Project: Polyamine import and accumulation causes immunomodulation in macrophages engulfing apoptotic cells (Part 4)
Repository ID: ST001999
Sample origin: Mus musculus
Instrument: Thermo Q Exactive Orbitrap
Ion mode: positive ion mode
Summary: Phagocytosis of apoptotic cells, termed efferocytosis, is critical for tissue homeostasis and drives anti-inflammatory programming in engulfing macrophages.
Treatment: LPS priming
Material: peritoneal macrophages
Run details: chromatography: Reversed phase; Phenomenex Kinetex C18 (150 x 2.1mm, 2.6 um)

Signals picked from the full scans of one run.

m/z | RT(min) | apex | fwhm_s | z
102.034 | 0.01 | 1.2e7 | 4 | -
98.512 | 0.01 | 1.0e7 | 4 | -
83.061 | 0.03 | 2.1e7 | 2 | -
83.061 | 0.05 | 2.1e7 | 1 | -
114.092 | 0.05 | 1.9e6 | 9 | -
83.061 | 0.08 | 2.0e7 | 2 | -
110.020 | 0.08 | 1.2e7 | 9 | -
74.097 | 0.08 | 4.9e6 | 2 | -
83.061 | 0.09 | 2.2e7 | 3 | -
83.061 | 0.10 | 1.7e7 | 2 | -
90.526 | 0.13 | 8.4e6 | 1 | -
74.097 | 0.14 | 5.2e6 | 4 | -
170.096 | 0.14 | 3.6e6 | 9 | -
102.034 | 0.17 | 1.2e7 | 2 | -
90.526 | 0.22 | 9.3e6 | 4 | -
102.034 | 0.24 | 1.3e7 | 7 | -
74.097 | 0.24 | 5.6e6 | 3 | -
81.521 | 0.24 | 1.5e6 | 3 | -
76.040 | 0.25 | 5.5e6 | 2 | -
170.096 | 0.25 | 3.5e6 | 17 | -
90.526 | 0.26 | 9.8e6 | 5 | -
114.092 | 0.26 | 1.9e6 | 24 | -
74.097 | 0.28 | 5.4e6 | 4 | -
83.061 | 0.28 | 2.0e7 | 4 | -
90.526 | 0.30 | 9.2e6 | 2 | -
90.526 | 0.37 | 9.8e6 | 3 | -
74.097 | 0.37 | 5.5e6 | 3 | -
98.512 | 0.41 | 9.7e6 | 7 | -
74.097 | 0.45 | 5.5e6 | 5 | -
76.040 | 0.45 | 5.5e6 | 2 | -
90.526 | 0.47 | 9.0e6 | 2 | -
102.034 | 0.49 | 1.2e7 | 8 | -
90.526 | 0.50 | 9.3e6 | 2 | -
74.097 | 0.52 | 5.3e6 | 1 | -
76.040 | 0.53 | 5.9e6 | 6 | -
110.020 | 0.57 | 1.4e7 | 23 | -
98.512 | 0.57 | 1.3e7 | 5 | -
113.964 | 0.57 | 1.0e7 | 11 | -
111.039 | 0.57 | 7.8e6 | 1 | -
159.969 | 0.57 | 2.9e6 | 31 | -
99.532 | 0.57 | 1.4e7 | 2 | -
90.526 | 0.58 | 3.6e7 | 1 | -
94.046 | 0.58 | 1.3e7 | 2 | 1
170.096 | 0.58 | 3.2e6 | 6 | -
229.098 | 0.58 | 1.8e6 | 2 | 3
151.035 | 0.58 | 8.2e6 | 2 | 1
123.040 | 0.58 | 7.6e6 | 2 | 1
128.019 | 0.58 | 2.7e6 | 2 | 1
95.044 | 0.58 | 1.9e6 | 2 | -
100.025 | 0.58 | 1.6e6 | 2 | 1
83.536 | 0.58 | 1.6e6 | 2 | -
102.034 | 0.59 | 6.0e7 | 3 | 1
90.526 | 0.59 | 5.0e7 | 3 | -
167.013 | 0.59 | 2.6e7 | 2 | 1
82.538 | 0.59 | 1.1e7 | 1 | -
102.536 | 0.59 | 5.1e6 | 3 | -
91.028 | 0.59 | 3.3e6 | 3 | -
70.013 | 0.59 | 3.1e6 | 3 | -
107.031 | 0.59 | 1.7e6 | 3 | -
125.986 | 0.60 | 2.0e7 | 3 | 1
143.997 | 0.60 | 1.2e7 | 3 | 1
97.992 | 0.60 | 7.6e6 | 3 | 1
139.018 | 0.60 | 7.4e6 | 3 | 1
79.019 | 0.60 | 7.3e6 | 3 | -
116.002 | 0.60 | 2.6e6 | 3 | -
122.547 | 0.60 | 2.2e6 | 3 | -
111.039 | 0.60 | 1.7e7 | 2 | -
288.921 | 0.60 | 1.4e7 | 2 | 1
220.934 | 0.60 | 1.3e7 | 2 | 1
112.087 | 0.60 | 9.1e6 | 3 | 1
146.165 | 0.60 | 4.5e6 | 2 | 1
193.973 | 0.60 | 3.7e6 | 2 | -
88.024 | 0.60 | 3.6e6 | 3 | -
152.947 | 0.60 | 3.1e6 | 1 | -
356.908 | 0.61 | 6.4e6 | 2 | 1
185.115 | 0.61 | 5.4e6 | 3 | 1
424.895 | 0.61 | 5.0e6 | 1 | 1
492.883 | 0.61 | 3.7e6 | 1 | -
560.870 | 0.61 | 3.0e6 | 1 | -
628.857 | 0.61 | 2.6e6 | 1 | -
696.845 | 0.61 | 2.3e6 | 1 | -
764.832 | 0.61 | 1.6e6 | 1 | -
362.925 | 0.62 | 5.3e7 | 2 | 1
430.912 | 0.62 | 4.7e7 | 2 | 1
498.900 | 0.62 | 3.2e7 | 2 | 1
566.887 | 0.62 | 2.7e7 | 2 | 1
634.874 | 0.62 | 2.5e7 | 2 | 1
702.861 | 0.62 | 2.2e7 | 2 | 1
770.849 | 0.62 | 1.6e7 | 2 | 1
838.836 | 0.62 | 1.1e7 | 2 | 1
668.868 | 0.62 | 7.7e6 | 2 | -
906.824 | 0.62 | 7.1e6 | 2 | 1
736.855 | 0.62 | 6.2e6 | 2 | -
600.881 | 0.62 | 5.4e6 | 2 | -
804.842 | 0.62 | 4.7e6 | 1 | -
974.811 | 0.62 | 4.1e6 | 2 | -
514.874 | 0.62 | 3.5e6 | 2 | -
872.830 | 0.62 | 3.1e6 | 1 | -
744.842 | 0.62 | 3.1e6 | 1 | -
710.849 | 0.62 | 2.6e6 | 1 | -
778.836 | 0.62 | 2.5e6 | 1 | -
650.848 | 0.62 | 2.4e6 | 2 | -
940.818 | 0.62 | 2.3e6 | 1 | -
676.855 | 0.62 | 2.2e6 | 2 | -
642.861 | 0.62 | 2.2e6 | 1 | -
718.836 | 0.62 | 2.2e6 | 1 | -
812.829 | 0.62 | 2.1e6 | 1 | -
669.370 | 0.62 | 1.8e6 | 2 | -
786.823 | 0.62 | 1.7e6 | 1 | -
846.823 | 0.62 | 1.7e6 | 1 | -
608.868 | 0.62 | 1.6e6 | 2 | -
771.351 | 0.62 | 1.6e6 | 1 | 2
226.951 | 0.62 | 2.5e8 | 2 | 1
90.977 | 0.62 | 1.8e8 | 1 | 1
158.964 | 0.62 | 8.0e7 | 2 | 1
294.938 | 0.62 | 3.7e7 | 2 | 1
242.925 | 0.62 | 2.3e7 | 2 | 1
378.899 | 0.62 | 6.1e6 | 2 | 1
446.886 | 0.62 | 5.1e6 | 2 | -
310.912 | 0.62 | 4.9e6 | 2 | -
174.938 | 0.62 | 3.5e6 | 2 | -
582.861 | 0.62 | 3.0e6 | 2 | -
80.948 | 0.63 | 1.8e7 | 1 | -
488.871 | 0.63 | 1.0e7 | 1 | -
556.858 | 0.63 | 9.0e6 | 1 | -
624.845 | 0.63 | 7.3e6 | 1 | -
692.833 | 0.63 | 5.8e6 | 1 | -
106.951 | 0.63 | 5.3e6 | 2 | -
760.820 | 0.63 | 4.1e6 | 1 | -
828.807 | 0.63 | 3.1e6 | 1 | -
490.868 | 0.63 | 3.1e6 | 1 | -
232.917 | 0.63 | 3.1e6 | 2 | -
132.003 | 0.63 | 2.8e6 | 3 | -
558.855 | 0.63 | 2.7e6 | 1 | -
300.904 | 0.63 | 2.6e6 | 2 | -
896.795 | 0.63 | 1.9e6 | 1 | -
694.831 | 0.63 | 1.6e6 | 1 | -
90.977 | 0.63 | 1.9e8 | 1 | 1
216.922 | 0.63 | 9.4e7 | 1 | 1
82.946 | 0.63 | 2.1e7 | 1 | -
352.897 | 0.63 | 2.0e7 | 1 | -
420.884 | 0.63 | 1.5e7 | 1 | -
232.896 | 0.63 | 1.4e7 | 1 | -
284.909 | 0.63 | 1.4e7 | 1 | -
410.855 | 0.63 | 9.6e6 | 1 | -
105.043 | 0.63 | 7.7e6 | 3 | 1
478.842 | 0.63 | 6.5e6 | 1 | -
354.893 | 0.63 | 6.0e6 | 1 | -
412.852 | 0.63 | 5.8e6 | 1 | -
234.893 | 0.63 | 4.8e6 | 1 | -
422.880 | 0.63 | 4.8e6 | 1 | -
480.839 | 0.63 | 4.2e6 | 1 | -
286.906 | 0.63 | 4.1e6 | 1 | -
368.871 | 0.63 | 3.0e6 | 1 | -
300.883 | 0.63 | 2.1e6 | 1 | -
206.894 | 0.64 | 2.0e7 | 1 | -
208.891 | 0.64 | 1.3e7 | 1 | -
148.935 | 0.64 | 9.8e6 | 2 | -
96.922 | 0.64 | 8.4e6 | 2 | -
261.087 | 0.64 | 7.7e6 | 1 | 1
264.852 | 0.64 | 6.2e6 | 1 | -
266.849 | 0.64 | 5.9e6 | 1 | -
222.867 | 0.64 | 3.5e6 | 1 | -
283.069 | 0.64 | 3.4e6 | 1 | -
150.932 | 0.64 | 2.9e6 | 2 | -
280.091 | 0.64 | 2.7e6 | 1 | -
98.919 | 0.64 | 2.6e6 | 2 | -
224.865 | 0.64 | 2.5e6 | 1 | -
113.108 | 0.64 | 2.4e6 | 2 | -
210.888 | 0.64 | 2.0e6 | 1 | -
203.052 | 0.64 | 1.4e8 | 2 | 1
80.948 | 0.64 | 6.4e7 | 2 | -
219.026 | 0.64 | 1.3e7 | 1 | -
225.034 | 0.64 | 1.1e7 | 1 | -
83.061 | 0.64 | 9.2e6 | 1 | -
239.105 | 0.64 | 6.6e6 | 1 | 1
271.039 | 0.64 | 4.7e6 | 1 | -
244.079 | 0.64 | 3.6e6 | 2 | -
324.807 | 0.64 | 3.0e6 | 1 | -
328.998 | 0.64 | 2.9e6 | 1 | -
322.810 | 0.64 | 2.4e6 | 1 | -
382.766 | 0.64 | 2.4e6 | 1 | -
186.912 | 0.64 | 1.9e6 | 2 | -
138.906 | 0.65 | 9.4e6 | 4 | -
256.820 | 0.65 | 8.8e6 | 2 | -
318.969 | 0.65 | 8.5e6 | 1 | 1
383.115 | 0.65 | 7.9e6 | 1 | -
196.865 | 0.65 | 7.0e6 | 2 | -
198.862 | 0.65 | 6.8e6 | 3 | -
254.823 | 0.65 | 6.5e6 | 3 | -
261.011 | 0.65 | 6.4e6 | 1 | 1
140.903 | 0.65 | 6.1e6 | 4 | -
376.927 | 0.65 | 4.3e6 | 1 | -
378.924 | 0.65 | 4.1e6 | 1 | -
258.817 | 0.65 | 3.9e6 | 3 | -
314.778 | 0.65 | 2.7e6 | 3 | -
494.841 | 0.65 | 2.5e6 | 1 | -
372.737 | 0.65 | 2.3e6 | 2 | -
200.859 | 0.65 | 1.9e6 | 3 | -
374.734 | 0.65 | 1.9e6 | 1 | -
